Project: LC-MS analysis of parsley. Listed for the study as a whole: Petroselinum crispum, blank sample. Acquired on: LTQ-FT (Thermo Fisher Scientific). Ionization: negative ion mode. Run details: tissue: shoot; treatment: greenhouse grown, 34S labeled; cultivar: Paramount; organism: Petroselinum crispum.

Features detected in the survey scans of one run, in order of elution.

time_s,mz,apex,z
2414,537.1983,2.2e4,1
2414,803.3560,2.1e4,1
2416,289.1297,3.7e4,1
2416,965.3882,2.1e4,1
2416,483.1151,2.0e4,-
2416,439.2190,2.0e4,1
2416,611.1626,1.7e4,-
2418,529.1206,4.2e4,1
2418,595.1311,3.8e4,1
2418,721.3292,3.2e4,1
2418,679.1523,3.0e4,1
2418,1113.3674,3.0e4,1
2418,327.1089,2.9e4,-
2418,551.1415,2.8e4,1
2418,485.2247,2.7e4,1
2418,595.2248,2.6e4,1
2418,1187.3689,2.4e4,1
2418,619.2615,1.7e4,1
2420,338.0886,4.5e4,1
2420,519.1150,1.8e4,1
2420,403.1614,1.8e4,-
2423,337.1508,5.4e4,1
2423,797.3455,5.3e4,1
2423,967.4038,5.2e4,1
2423,1189.3843,4.3e4,1
2423,613.2145,1.9e4,1
2423,881.4032,1.8e4,-
2425,801.3766,3.6e4,1
2425,969.4196,3.5e4,-
2425,471.1513,2.6e4,1
2425,526.2138,2.4e4,1
2425,449.1671,2.0e4,-
2427,973.4497,6.1e4,1
2427,971.4346,3.5e4,1
2429,781.1470,8.4e4,1
2429,551.1778,4.0e4,1
2429,637.1618,1.9e4,-
2429,891.4085,1.8e4,1
2431,535.2037,2.7e4,1
2431,597.1465,2.2e4,1
2431,371.1353,1.7e4,-
2436,811.1941,3.9e4,1
2436,557.1882,2.1e4,1
2438,647.2193,8.9e4,1
2438,397.1872,1.9e4,-
2438,549.2196,1.8e4,1
2440,619.1672,6.1e4,1
2440,625.1414,5.4e4,1
2440,593.2092,4.4e4,1
2440,367.1039,3.1e4,1
2440,571.1676,1.9e4,1
2442,525.2196,5.6e4,1
2442,681.2977,4.3e4,1
2442,341.0881,3.9e4,1
2442,369.1590,3.0e4,1
2445,649.2352,7.1e4,1
2445,495.1148,2.8e4,1
2445,605.2457,1.9e4,1
2447,683.2405,4.8e4,1
2447,573.1832,4.2e4,1
2447,537.1983,3.0e4,1
2447,405.1771,2.1e4,1
2447,565.1571,1.9e4,1
2449,565.1780,9.3e4,1
2449,543.1362,9.3e4,1
2449,341.0883,6.1e4,1
2449,341.1246,5.0e4,1
2449,607.1887,4.7e4,1
2449,499.1462,4.5e4,-
2449,519.1725,3.3e4,1
2449,923.2840,3.2e4,1
2449,685.2563,2.3e4,1
2449,385.0781,2.1e4,-
2449,889.2630,1.9e4,1
2449,563.1988,1.9e4,-
2449,573.1467,1.8e4,-
2451,801.2099,2.7e4,1
2451,1047.4300,2.0e4,1
2451,755.2050,1.9e4,1
2454,589.1777,9.0e4,1
2454,849.3043,4.1e4,1
2454,618.2041,2.1e4,1
2456,461.1670,4.7e4,1
2456,526.2147,2.4e4,-
2456,969.4189,2.3e4,1
2456,973.4507,2.2e4,1
2456,531.1150,1.9e4,-
2456,773.2876,1.8e4,1
2456,695.2194,1.7e4,1
2458,387.2028,7.1e4,1
2458,415.1613,6.2e4,1
2458,1245.3744,5.7e4,1
2458,1169.3586,4.2e4,1
2458,511.1674,3.5e4,1
2458,523.2039,2.8e4,1
2458,897.4341,2.3e4,1
2458,859.4187,2.1e4,1
2458,581.5861,1.9e4,-
2458,526.2035,1.9e4,-
2458,679.2827,1.7e4,1
2460,825.3761,1.0e5,1
2460,489.1044,5.2e4,1
2460,781.1242,2.4e4,1
2460,477.1242,2.1e4,1
2462,749.3606,8.7e4,1
2462,801.3553,5.5e4,1
2462,877.3716,5.4e4,1
2462,737.1573,4.6e4,1
2462,823.3603,4.3e4,1
2462,707.3140,2.9e4,1
2462,1143.3068,2.6e4,1
2462,1195.3016,2.0e4,1
2464,723.3083,6.0e4,1
2464,629.2092,4.4e4,1
2464,711.3450,2.9e4,-
2464,581.6034,1.8e4,-
2467,487.1462,6.1e4,1
2467,1173.3533,2.3e4,1
2467,547.1677,1.9e4,1
2469,413.1457,8.5e4,1
2469,605.1520,6.8e4,1
2469,827.2978,6.5e4,1
2469,679.3399,5.5e4,1
2469,445.2116,4.9e4,1
2469,875.3554,4.6e4,1
2469,759.3085,2.9e4,1
2469,375.1665,2.6e4,1
2469,767.2046,2.4e4,1
2469,1225.3484,2.4e4,1
2469,567.2665,2.3e4,1
2469,479.1201,1.9e4,-
2469,523.2768,1.7e4,-
2471,561.1830,4.3e4,1
2474,525.2196,5.7e4,1
2474,471.2452,5.4e4,1
2474,365.1821,4.5e4,1
2474,479.2139,2.4e4,-
2476,629.2454,1.0e5,1
2476,565.2508,4.9e4,1
2476,587.1624,3.2e4,1
2476,519.2453,1.7e4,-
2479,503.1777,4.1e4,1
2479,973.4507,2.8e4,1
2479,855.3879,1.8e4,1
2481,723.1780,6.6e4,1
2481,385.1145,5.0e4,1
2481,519.1151,4.7e4,1
2481,785.3455,2.2e4,1
2481,971.4352,2.0e4,1
2481,767.1680,2.0e4,1
2481,695.1470,1.9e4,1
2483,631.2613,7.5e4,1
2483,641.3033,4.2e4,1
2483,613.2144,3.9e4,1
2483,497.2244,3.3e4,1
2483,713.3608,2.6e4,-
2486,875.3198,5.9e4,1
2486,581.6096,1.9e4,-
2488,715.2460,8.0e4,1
2488,338.0885,4.9e4,-
2488,504.1518,3.9e4,-
2488,697.2352,1.9e4,1
2488,277.1297,1.7e4,-
2490,873.3035,8.7e4,1
2490,757.2564,5.7e4,1
2490,623.1987,3.5e4,1
2490,631.1886,3.1e4,1
2490,733.2201,3.1e4,1
2490,799.3040,2.2e4,1
2492,643.2248,9.3e4,1
2492,959.3401,3.5e4,1
2492,843.2571,2.6e4,1
2492,695.2197,2.5e4,1
2492,657.2405,2.5e4,-
2492,607.2980,2.1e4,1
2492,781.2202,1.8e4,1
2494,841.2045,5.7e4,1
2494,750.1893,4.3e4,1
2494,481.1934,2.8e4,1
2494,387.1664,2.4e4,1
2494,393.1772,2.3e4,-
2494,785.2516,2.0e4,1
2494,581.5965,1.8e4,-
2494,803.2623,1.8e4,-
2494,650.0154,1.7e4,-
2496,561.2196,6.4e4,1
2496,829.2794,3.4e4,1
2496,683.3135,3.3e4,1
2496,325.0932,3.3e4,-
2496,737.2883,3.0e4,1
2496,791.2624,2.5e4,1
2496,679.2824,2.5e4,-
2496,737.1941,1.8e4,1
2498,487.1463,7.2e4,1
2498,781.1475,6.6e4,1
2498,754.2572,4.3e4,1
2498,963.4077,2.8e4,1
2498,903.3146,2.3e4,1
2498,443.1202,2.2e4,-
2498,1033.4351,2.2e4,1
